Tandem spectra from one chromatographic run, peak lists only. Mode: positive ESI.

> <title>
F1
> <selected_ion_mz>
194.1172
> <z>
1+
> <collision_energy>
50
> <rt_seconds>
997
Peak m/z, Height
58.0653, 285
107.0490, 172
135.0440, 1000
194.1172, 606
//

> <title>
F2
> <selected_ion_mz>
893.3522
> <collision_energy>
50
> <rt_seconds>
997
Peak m/z, Height
654.3564, 964
767.4644, 605
888.5853, 1000
//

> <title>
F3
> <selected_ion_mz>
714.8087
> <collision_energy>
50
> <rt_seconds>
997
Peak m/z, Height
481.8569, 1000
694.3372, 876
//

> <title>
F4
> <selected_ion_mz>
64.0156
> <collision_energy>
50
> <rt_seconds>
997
Peak m/z, Height
58.6707, 1000
//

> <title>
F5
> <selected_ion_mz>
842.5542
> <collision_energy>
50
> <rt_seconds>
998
Peak m/z, Height
886.4659, 800
1051.3009, 776
1054.5957, 818
1203.1055, 951
2338.0132, 700
5906.7139, 1000
//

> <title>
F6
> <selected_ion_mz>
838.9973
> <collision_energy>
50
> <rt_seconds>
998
Peak m/z, Height
110.0718, 1000
120.0806, 581
129.1025, 439
150.0423, 330
678.6048, 361
717.0410, 318
//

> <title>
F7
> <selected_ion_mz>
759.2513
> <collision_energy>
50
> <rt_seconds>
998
Peak m/z, Height
441.4509, 887
454.9332, 833
465.3960, 938
471.4970, 948
553.3360, 929
554.2979, 850
556.6354, 765
566.1520, 822
605.0197, 952
632.1551, 900
637.3036, 868
654.3663, 898
667.2911, 932
670.3248, 1000
711.8907, 879
751.8684, 948
//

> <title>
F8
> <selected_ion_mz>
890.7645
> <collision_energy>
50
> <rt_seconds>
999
Peak m/z, Height
407.2023, 424
553.3066, 415
556.2670, 355
636.8381, 402
654.3575, 1000
655.3598, 589
696.3430, 397
767.4423, 701
772.4114, 369
842.4617, 475
//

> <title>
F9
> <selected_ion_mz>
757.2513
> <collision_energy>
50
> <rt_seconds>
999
Peak m/z, Height
662.0029, 1000
//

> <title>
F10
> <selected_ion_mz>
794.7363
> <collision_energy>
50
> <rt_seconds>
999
Peak m/z, Height
736.3218, 1000
//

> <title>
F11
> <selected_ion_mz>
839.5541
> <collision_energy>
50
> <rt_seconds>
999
Peak m/z, Height
110.0718, 1000
120.0804, 431
129.1027, 643
275.6334, 367
//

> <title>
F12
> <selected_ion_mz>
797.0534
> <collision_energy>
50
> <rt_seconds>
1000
Peak m/z, Height
491.7209, 681
498.2417, 540
654.3574, 1000
767.4523, 681
//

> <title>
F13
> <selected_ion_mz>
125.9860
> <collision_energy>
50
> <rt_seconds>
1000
Peak m/z, Height
40.3654, 780
56.8116, 804
70.3438, 787
85.2812, 806
94.3254, 792
108.0440, 1000
//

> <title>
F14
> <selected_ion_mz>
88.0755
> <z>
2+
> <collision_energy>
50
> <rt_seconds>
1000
Peak m/z, Height
43.0178, 185
51.9075, 71
70.0652, 570
77.9899, 86
88.0755, 1000
93.8826, 71
101.7438, 72
166.4963, 87
//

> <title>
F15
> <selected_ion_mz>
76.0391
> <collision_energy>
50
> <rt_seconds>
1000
Peak m/z, Height
46.5101, 584
58.4417, 592
63.9364, 612
71.6133, 562
76.0391, 1000
//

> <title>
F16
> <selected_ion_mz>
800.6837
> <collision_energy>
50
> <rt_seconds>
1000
Peak m/z, Height
626.9098, 1000
//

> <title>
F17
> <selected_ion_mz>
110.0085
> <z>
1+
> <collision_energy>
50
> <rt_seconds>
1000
Peak m/z, Height
56.6186, 1000
72.9641, 957
84.5955, 999
86.9929, 955
//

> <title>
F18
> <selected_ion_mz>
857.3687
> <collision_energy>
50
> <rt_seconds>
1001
Peak m/z, Height
448.8361, 942
790.4859, 1000
//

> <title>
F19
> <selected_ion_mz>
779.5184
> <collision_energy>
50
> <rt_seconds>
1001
Peak m/z, Height
486.8562, 891
569.0431, 837
661.2957, 854
725.9354, 1000
//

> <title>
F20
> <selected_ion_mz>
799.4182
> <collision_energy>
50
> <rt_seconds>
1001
Peak m/z, Height
775.1533, 1000
//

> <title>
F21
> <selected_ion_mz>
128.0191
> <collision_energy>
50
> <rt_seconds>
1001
Peak m/z, Height
48.7097, 307
67.1525, 305
67.2522, 359
67.3165, 390
82.0651, 1000
113.8910, 367
115.5937, 357
//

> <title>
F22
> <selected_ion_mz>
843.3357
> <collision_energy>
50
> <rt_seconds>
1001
Peak m/z, Height
491.0371, 936
521.9202, 1000
592.3185, 939
767.4412, 915
//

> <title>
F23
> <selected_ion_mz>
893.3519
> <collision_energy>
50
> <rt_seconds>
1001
Peak m/z, Height
533.5186, 500
699.3818, 503
759.9155, 529
767.4397, 1000
//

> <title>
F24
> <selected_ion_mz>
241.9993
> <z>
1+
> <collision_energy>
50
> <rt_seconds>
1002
Peak m/z, Height
52.8456, 793
111.5965, 893
218.9828, 1000
//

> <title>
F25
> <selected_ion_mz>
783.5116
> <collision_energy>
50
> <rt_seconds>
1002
Peak m/z, Height
84.0807, 1000
86.0965, 718
110.0711, 622
120.0802, 373
129.1030, 477
436.9763, 340
553.8281, 335
//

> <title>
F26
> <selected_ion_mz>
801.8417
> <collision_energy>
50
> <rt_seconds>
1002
Peak m/z, Height
819.3375, 880
995.8781, 1000
//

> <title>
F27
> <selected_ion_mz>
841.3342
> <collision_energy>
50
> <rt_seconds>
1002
Peak m/z, Height
470.4396, 447
530.7053, 474
610.1732, 510
654.3539, 797
719.8618, 520
767.4495, 1000
793.1793, 514
//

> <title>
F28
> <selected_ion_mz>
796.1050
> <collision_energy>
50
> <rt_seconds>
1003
Peak m/z, Height
84.0808, 975
110.0715, 1000
120.0806, 537
302.8564, 440
456.2127, 444
560.6714, 398
759.0457, 444
//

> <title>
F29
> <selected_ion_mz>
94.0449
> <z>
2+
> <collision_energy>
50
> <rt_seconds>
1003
Peak m/z, Height
50.5159, 72
58.0604, 40
59.5210, 59
62.0237, 474
69.4973, 35
71.0290, 1000
71.5294, 91
73.5317, 291
80.0345, 51
82.0138, 89
82.5370, 430
83.0384, 62
94.0452, 140
118.9934, 42
138.2746, 37
152.9067, 41
//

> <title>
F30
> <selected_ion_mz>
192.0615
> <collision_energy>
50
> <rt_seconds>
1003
Peak m/z, Height
57.6256, 799
59.0731, 795
67.4183, 977
68.7174, 1000
88.7461, 787
100.8347, 770
139.4534, 781
//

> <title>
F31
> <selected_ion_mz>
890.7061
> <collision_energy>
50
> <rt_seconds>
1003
Peak m/z, Height
553.3085, 523
615.4446, 622
654.3605, 647
656.3613, 697
658.3410, 649
767.4477, 1000
781.3765, 672
852.3109, 628
//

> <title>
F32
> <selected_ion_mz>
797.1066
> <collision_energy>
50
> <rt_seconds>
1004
Peak m/z, Height
412.5057, 837
412.5915, 741
447.5650, 937
529.2350, 901
575.6031, 1000
767.4411, 985
//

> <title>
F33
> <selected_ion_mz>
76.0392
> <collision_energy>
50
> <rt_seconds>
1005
Peak m/z, Height
40.4786, 445
40.6947, 450
57.5477, 432
64.6401, 502
71.6353, 402
76.0392, 1000
//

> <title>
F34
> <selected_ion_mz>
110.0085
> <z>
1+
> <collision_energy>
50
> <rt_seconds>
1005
Peak m/z, Height
45.2159, 914
60.8651, 958
63.6166, 842
68.1149, 890
73.7233, 1000
82.0141, 929
//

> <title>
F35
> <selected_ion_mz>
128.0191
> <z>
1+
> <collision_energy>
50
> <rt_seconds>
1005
Peak m/z, Height
47.9017, 296
58.9481, 289
82.0650, 1000
//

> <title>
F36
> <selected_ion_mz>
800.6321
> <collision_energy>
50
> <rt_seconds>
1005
Peak m/z, Height
526.5441, 818
700.7994, 785
798.5958, 1000
//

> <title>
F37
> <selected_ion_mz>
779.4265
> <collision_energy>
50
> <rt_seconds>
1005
Peak m/z, Height
492.4057, 976
497.5284, 894
562.7648, 917
776.4067, 1000
//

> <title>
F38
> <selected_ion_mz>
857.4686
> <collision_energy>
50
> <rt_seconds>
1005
Peak m/z, Height
726.4223, 1000
854.0208, 617
855.0013, 681
//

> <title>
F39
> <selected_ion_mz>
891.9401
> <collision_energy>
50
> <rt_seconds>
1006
Peak m/z, Height
441.0731, 667
536.2873, 616
654.3553, 1000
840.6729, 767
//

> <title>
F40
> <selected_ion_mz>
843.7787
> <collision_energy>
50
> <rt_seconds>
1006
Peak m/z, Height
654.3502, 1000
693.3596, 992
//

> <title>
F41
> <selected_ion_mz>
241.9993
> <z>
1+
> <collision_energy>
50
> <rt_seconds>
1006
Peak m/z, Height
71.0055, 830
94.0230, 927
94.0432, 1000
153.8612, 836
160.0156, 972
169.0675, 868
//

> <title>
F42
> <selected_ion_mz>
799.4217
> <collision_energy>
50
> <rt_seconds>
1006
Peak m/z, Height
799.4087, 824
1053.0361, 1000
1870.0504, 742
2642.4658, 941
//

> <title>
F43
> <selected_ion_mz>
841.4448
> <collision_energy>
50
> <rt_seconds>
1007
Peak m/z, Height
728.9240, 916
767.4518, 1000
772.4199, 803
//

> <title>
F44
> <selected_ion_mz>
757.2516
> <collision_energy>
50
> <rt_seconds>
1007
Peak m/z, Height
617.0959, 1000
//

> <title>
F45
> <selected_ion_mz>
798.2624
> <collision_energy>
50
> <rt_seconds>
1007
Peak m/z, Height
783.1584, 1000
//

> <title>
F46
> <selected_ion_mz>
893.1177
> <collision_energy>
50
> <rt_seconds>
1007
Peak m/z, Height
421.5385, 821
446.2344, 708
554.2917, 715
563.9739, 741
872.6806, 1000
//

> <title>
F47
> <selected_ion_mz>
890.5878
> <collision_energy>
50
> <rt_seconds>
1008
Peak m/z, Height
439.6989, 478
467.1880, 683
554.2834, 555
602.3170, 473
607.3641, 493
621.3362, 573
654.3576, 1000
671.0252, 511
684.3742, 523
767.4371, 891
816.9232, 576
867.5084, 551
883.9963, 774
//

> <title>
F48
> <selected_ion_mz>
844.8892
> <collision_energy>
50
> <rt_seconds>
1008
Peak m/z, Height
511.8638, 1000
673.5811, 943
//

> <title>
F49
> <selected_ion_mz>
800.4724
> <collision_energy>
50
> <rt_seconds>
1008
Peak m/z, Height
861.3195, 889
1131.8647, 993
2570.3071, 1000
//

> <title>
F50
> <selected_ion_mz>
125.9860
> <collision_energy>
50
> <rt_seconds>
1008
Peak m/z, Height
59.8990, 316
84.9598, 644
108.0445, 1000
//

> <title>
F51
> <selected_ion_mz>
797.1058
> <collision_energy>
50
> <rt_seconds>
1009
Peak m/z, Height
467.1831, 671
654.3510, 959
767.4481, 716
794.6445, 1000
//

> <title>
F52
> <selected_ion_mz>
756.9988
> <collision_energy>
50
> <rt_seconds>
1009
Peak m/z, Height
529.5120, 1000
//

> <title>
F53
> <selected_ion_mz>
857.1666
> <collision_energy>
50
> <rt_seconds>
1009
Peak m/z, Height
453.6759, 1000
//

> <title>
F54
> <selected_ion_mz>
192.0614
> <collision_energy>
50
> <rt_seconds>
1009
Peak m/z, Height
51.2723, 777
81.4719, 901
111.5987, 909
127.8631, 1000
153.2930, 964
//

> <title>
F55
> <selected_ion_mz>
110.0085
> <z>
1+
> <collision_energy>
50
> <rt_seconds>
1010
Peak m/z, Height
58.2657, 1000
//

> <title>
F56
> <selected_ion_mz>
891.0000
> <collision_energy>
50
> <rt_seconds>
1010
Peak m/z, Height
553.3140, 681
629.3240, 415
653.3564, 398
654.3539, 891
767.4485, 1000
768.4572, 620
772.4154, 510
828.4484, 647
854.2569, 505
866.5054, 671
886.4057, 660
//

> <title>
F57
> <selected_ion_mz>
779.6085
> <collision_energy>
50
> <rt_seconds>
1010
Peak m/z, Height
2087.4771, 1000
2757.6614, 883
//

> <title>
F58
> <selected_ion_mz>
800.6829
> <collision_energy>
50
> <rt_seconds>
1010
Peak m/z, Height
797.7397, 1000
//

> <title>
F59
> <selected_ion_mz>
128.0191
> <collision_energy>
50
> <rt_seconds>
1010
Peak m/z, Height
43.5515, 318
46.4569, 297
66.2753, 354
71.1611, 358
81.0666, 299
82.0651, 1000
//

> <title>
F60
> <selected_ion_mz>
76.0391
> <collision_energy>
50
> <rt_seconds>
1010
Peak m/z, Height
64.2163, 436
66.6563, 460
76.0395, 1000
//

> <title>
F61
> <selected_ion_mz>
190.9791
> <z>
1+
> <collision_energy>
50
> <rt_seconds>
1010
Peak m/z, Height
51.0603, 403
69.0219, 389
105.9632, 1000
145.0012, 386
//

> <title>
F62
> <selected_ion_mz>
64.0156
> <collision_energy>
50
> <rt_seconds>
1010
Peak m/z, Height
40.7853, 1000
//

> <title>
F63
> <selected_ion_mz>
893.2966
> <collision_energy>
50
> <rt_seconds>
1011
Peak m/z, Height
455.9381, 799
796.1016, 1000
802.2208, 941
//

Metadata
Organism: Homo sapiens (uninfected)
Instrument: Thermo Orbitrap Exploris 240
Time: 12 h
Treatment: vehicle (DMSO)
Health: uninfected
Material: red blood cells
This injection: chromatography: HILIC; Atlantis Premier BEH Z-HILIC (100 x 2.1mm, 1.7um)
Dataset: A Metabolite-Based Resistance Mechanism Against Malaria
